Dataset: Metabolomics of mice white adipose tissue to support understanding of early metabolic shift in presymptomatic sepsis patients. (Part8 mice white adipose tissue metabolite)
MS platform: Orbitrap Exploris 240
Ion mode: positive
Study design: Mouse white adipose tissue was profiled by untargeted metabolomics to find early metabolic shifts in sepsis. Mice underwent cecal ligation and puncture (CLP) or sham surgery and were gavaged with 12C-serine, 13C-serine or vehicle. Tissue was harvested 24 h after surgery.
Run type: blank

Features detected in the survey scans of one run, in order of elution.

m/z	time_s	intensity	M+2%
136.076	15	2.5e4	-
182.009	15	2.1e4	-
448.846	16	3.4e4	-
420.810	16	2.9e4	-
85.101	16	2.8e4	-
121.990	16	1.9e4	-
450.846	17	3.4e4	-
158.017	18	7.9e4	-
660.308	18	3.1e4	-
240.891	18	2.3e4	-
434.819	18	2.3e4	-
141.003	18	2.0e4	-
160.017	18	2.4e4	-
258.901	19	9.4e4	-
435.814	19	3.2e4	-
174.136	20	2.3e4	-
271.909	20	3.5e4	-
481.854	20	2.2e4	-
272.258	20	2.0e4	-
400.800	22	1.9e5	-
257.917	22	3.9e4	-
112.039	22	2.0e4	-
433.818	23	9.1e4	-
204.089	23	2.6e4	-
102.971	23	2.1e4	-
418.811	25	1.1e5	-
416.816	25	2.6e4	-
170.997	27	2.3e4	-
463.827	28	5.0e4	-
470.811	28	5.2e4	-
505.830	29	4.4e4	-
205.086	30	1.9e4	-
402.799	30	3.1e4	-
461.830	31	5.2e4	-
174.989	32	1.9e4	-
445.798	33	3.8e4	-
102.972	33	2.4e4	-
171.996	33	2.2e4	-
154.982	35	4.8e4	-
464.825	36	4.8e4	-
